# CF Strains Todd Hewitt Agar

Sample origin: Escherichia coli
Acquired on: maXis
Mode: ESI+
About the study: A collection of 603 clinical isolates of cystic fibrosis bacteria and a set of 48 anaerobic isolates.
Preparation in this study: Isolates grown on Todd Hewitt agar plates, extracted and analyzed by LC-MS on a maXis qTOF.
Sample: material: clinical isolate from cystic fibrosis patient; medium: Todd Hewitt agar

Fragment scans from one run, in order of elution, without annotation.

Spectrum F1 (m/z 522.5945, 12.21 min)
90.9794	9
95.0843	15
130.1606	18
134.0185	13
176.0655	14
186.9786	8
212.2232	12
214.0662	8
216.9260	7
217.0842	10
226.9554	10
236.0999	8
244.2141	10
254.2530	8
270.3298	12
294.8870	9
299.3422	8
300.3295	10
330.2448	12
342.2726	8
351.2158	8
357.1424	9
447.5297	12
467.2128	10
486.1835	10
490.4710	8
519.5600	10
522.5939	100

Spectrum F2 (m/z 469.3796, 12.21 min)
82.9470	26
95.0882	39
157.0820	31
163.0018	27
172.1181	32
176.0655	34
184.2081	31
187.8195	43
198.9789	37
212.2377	36
213.2352	42
215.8674	32
227.1779	33
230.2453	27
234.9741	31
311.0866	38
312.2975	29
346.9223	27
347.2588	39
355.0755	29
356.0954	29
413.3011	27
455.3733	39
466.5326	100
466.8261	41
467.2171	28
467.5422	50
469.3845	53

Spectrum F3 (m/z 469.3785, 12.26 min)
83.0847	59
134.0141	55
153.0914	60
176.0707	39
214.2612	70
221.0889	38
226.9503	39
240.2910	39
242.2734	43
259.9847	40
270.3169	61
283.2675	43
305.2138	57
309.1474	50
319.1182	41
331.2234	45
346.3599	40
353.3577	52
354.6818	53
360.2708	42
376.2966	42
404.2301	50
466.5438	79
467.2517	43
467.3119	63
467.3505	64
467.5406	100
469.3815	50

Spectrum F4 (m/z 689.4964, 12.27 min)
106.9721	8
140.9809	9
158.9662	9
164.0053	9
217.8346	13
255.0305	9
265.2517	10
266.8113	10
284.2753	10
325.9908	12
361.9807	10
365.2229	11
421.3173	11
439.8502	9
465.2455	10
467.1993	10
483.1637	9
545.4641	14
577.3821	28
648.3721	9
658.4130	10
685.5486	9
686.0692	10
686.4323	25
687.4639	24
687.5318	13
687.6117	12
689.4947	100

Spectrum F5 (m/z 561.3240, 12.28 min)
124.0108	12
135.0054	10
158.9587	10
170.0976	11
175.9627	13
184.8832	9
228.9130	14
267.2791	13
267.3116	11
269.8658	11
270.0654	10
282.2882	9
319.3347	9
370.1440	10
430.1689	10
430.3751	9
438.4796	14
458.2668	10
495.4585	9
502.3141	9
515.3303	11
516.0629	12
516.3158	15
558.3557	9
559.3791	58
559.5118	39
559.8085	15
561.3265	100

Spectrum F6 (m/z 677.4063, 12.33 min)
128.1131	14
141.0990	13
153.0545	14
197.0767	11
205.0422	11
233.0249	11
264.2749	11
289.1934	13
301.2121	11
307.1059	11
336.2640	13
369.1465	10
406.9443	14
476.3494	12
495.2528	11
504.3301	16
551.3270	19
552.3326	14
563.1163	12
594.5020	12
617.8770	11
619.1080	11
620.3997	10
641.9293	10
661.4517	12
673.0621	12
675.4354	18
677.4027	100

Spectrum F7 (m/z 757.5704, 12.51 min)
87.0430	25
115.0772	12
117.0913	10
155.0260	11
175.1254	13
243.9350	11
273.1057	10
285.0170	10
301.2228	14
306.1768	10
309.6932	10
343.2300	11
413.3057	11
417.9583	12
422.2570	11
432.2294	11
536.9680	10
576.4270	13
607.0153	14
623.4991	11
641.9352	10
645.4438	18
656.9254	12
689.4985	11
690.9467	11
751.5402	10
755.7224	15
757.5735	100

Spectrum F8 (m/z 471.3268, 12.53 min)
107.9728	13
133.1068	10
152.1019	13
184.8997	11
210.0831	10
213.2442	21
216.9147	10
228.2071	11
230.2598	10
263.1551	9
268.8190	10
275.1562	11
283.2778	8
287.1622	9
338.2175	10
343.2193	10
369.3686	15
379.2877	10
380.3143	9
400.1719	13
415.2844	9
423.0866	9
427.2554	9
429.2877	11
448.8856	11
468.3055	13
469.3855	19
471.3248	100

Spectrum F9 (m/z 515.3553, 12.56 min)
90.9757	13
137.0551	12
162.0541	11
174.0588	12
177.0510	13
177.1700	14
225.1183	11
226.2352	11
226.9474	13
252.1058	12
256.2417	11
256.2664	12
256.3181	17
283.2607	39
314.2013	12
355.2101	11
365.1321	12
375.1985	12
457.3358	13
469.3159	17
471.3162	11
473.2916	13
489.1823	12
498.0643	13
513.4100	27
513.4609	19
513.4999	17
515.3569	100

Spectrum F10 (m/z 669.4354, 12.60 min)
89.0500	16
97.0132	10
134.9986	10
136.1304	13
143.9231	9
197.2275	9
216.1452	9
226.9529	21
233.1768	13
233.2162	12
241.0703	11
258.9153	10
273.1581	13
319.1680	13
331.2017	9
338.9415	10
380.8376	10
447.2862	12
465.4145	9
467.1982	13
499.3694	9
504.9958	10
558.0944	10
559.1046	9
665.5845	10
666.9802	10
667.5415	11
669.4407	100

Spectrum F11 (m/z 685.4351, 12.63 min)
117.0884	40
164.9775	44
176.9982	28
184.8782	36
188.0978	28
223.0572	31
239.0585	63
242.2768	30
284.0245	28
301.2161	28
355.0568	33
357.1500	32
372.2359	34
394.2332	31
412.7120	29
477.8312	29
482.3216	29
524.4796	32
576.2650	30
577.3760	55
603.3232	28
625.0092	29
636.4672	30
680.4457	31
681.2106	35
683.4377	100
683.5435	37
685.4369	94

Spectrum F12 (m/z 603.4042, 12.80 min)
107.0791	15
121.1060	16
130.1599	14
158.9639	17
162.0465	16
184.9834	14
309.2769	20
316.1776	15
324.1488	21
353.1860	15
362.2319	15
380.1086	18
419.3329	17
433.1472	16
467.1998	23
527.5018	18
529.2657	16
535.1772	18
537.3854	42
538.3956	27
563.4139	23
566.2392	16
594.9097	14
600.0605	21
601.4650	17
601.5294	33
601.6003	18
603.4023	100

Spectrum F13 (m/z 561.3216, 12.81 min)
109.0983	15
125.0203	21
138.1325	17
154.9888	18
158.9629	23
162.0617	15
175.9576	15
182.8967	17
257.0157	19
259.9112	15
266.1335	16
271.8751	15
282.2816	16
285.1213	15
286.8119	19
315.1711	14
322.1905	17
329.1213	17
355.9561	18
361.1432	16
405.1662	19
515.3124	23
558.4854	16
559.2224	16
559.3786	58
559.5219	51
559.6080	17
561.3214	100

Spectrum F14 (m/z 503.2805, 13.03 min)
107.9674	11
162.9983	25
176.0674	13
177.1116	13
183.0819	14
184.8913	19
196.2180	14
207.1339	11
225.0793	12
247.2024	10
301.2188	10
331.2014	14
336.1034	12
353.2266	14
354.2212	12
371.1568	28
375.0556	17
375.0979	11
419.7843	10
457.2779	28
458.2757	16
459.3653	18
469.3549	13
485.2808	13
498.6716	15
501.3445	23
501.4615	11
503.2805	100

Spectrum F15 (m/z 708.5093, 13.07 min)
78.9958	7
97.1032	7
216.9185	7
225.0049	6
245.1067	6
286.1424	7
302.2136	7
313.0042	6
351.1574	7
359.1585	6
481.2999	7
495.2666	34
495.3222	9
496.2670	17
496.3238	8
551.3264	32
551.4105	8
552.3273	47
553.3411	7
607.3904	89
607.4720	9
608.3960	35
609.3950	6
621.4451	6
663.4529	100
664.4524	20
665.4530	12
705.5102	8

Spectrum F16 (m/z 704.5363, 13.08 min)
161.0131	13
226.9455	12
263.1322	12
287.1417	17
321.2240	13
322.1617	21
341.2098	14
350.1625	13
362.9283	12
434.2932	17
442.3388	13
450.3015	12
454.3137	12
495.2655	56
495.3172	15
502.9510	13
546.4153	15
551.3281	64
552.3398	20
563.5106	26
579.9829	13
607.3903	100
608.4010	22
663.4546	79
701.4101	47
701.5530	16
702.4044	22
704.5353	20

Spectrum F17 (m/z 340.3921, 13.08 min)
135.1048	5
135.1765	6
144.9672	10
163.0806	8
184.8860	6
184.9833	7
213.1395	14
255.1513	13
271.1444	12
283.1805	6
294.8087	7
296.0353	8
296.2919	27
296.3227	5
340.3912	100

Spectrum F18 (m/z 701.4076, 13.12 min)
90.9908	17
98.9198	15
107.0708	17
109.1024	15
158.9613	17
168.1664	16
176.0630	15
195.2419	19
200.9693	15
203.1310	17
226.9494	46
286.1489	15
295.2901	14
312.0342	15
323.7265	15
362.9207	15
362.9775	15
383.3244	17
389.2438	15
454.3094	19
563.5040	57
564.4963	25
607.3846	15
631.3810	15
645.5409	14
699.4584	16
699.5513	23
701.4042	100

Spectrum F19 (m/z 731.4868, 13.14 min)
226.9509	4
685.4351	9
686.4393	100
687.4419	72
687.5247	6
688.4424	32
689.4461	4

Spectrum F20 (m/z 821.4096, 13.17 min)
143.1872	11
154.1090	9
155.1200	10
156.1404	35
157.0823	31
158.1496	15
158.1928	16
158.9588	10
159.1293	9
159.1544	17
160.1315	10
162.0993	8
162.9943	10
164.1028	11
172.9695	9
226.9478	13
340.9942	9
400.2513	8
410.8447	16
490.8634	9
492.9135	8
596.5594	8
668.9636	8
684.3816	9
685.4348	100
686.4366	56
687.4409	28
749.4702	9

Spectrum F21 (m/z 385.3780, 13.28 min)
78.9782	13
97.1013	13
136.0771	12
164.0085	10
168.8736	11
190.1315	16
202.9668	10
221.9441	14
226.8219	16
243.1499	12
249.1569	7
296.2885	10
316.1034	14
324.3256	100
324.8793	9
325.3257	21
325.3740	8
326.3307	12
339.3076	11
383.4308	12

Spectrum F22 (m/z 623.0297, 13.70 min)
97.9886	59
174.9093	68
238.8721	73
248.9400	66
292.9000	67
308.9304	60
315.1599	60
333.1723	69
342.9310	66
350.3369	60
350.9511	60
355.9367	72
387.0069	73
417.1288	73
451.3435	99
466.9719	73
467.6509	60
473.8575	84
474.7364	88
477.9879	88
480.7892	72
507.4372	71
538.5388	80
540.0017	89
558.0067	100
576.5165	63
591.1279	61
623.0336	83
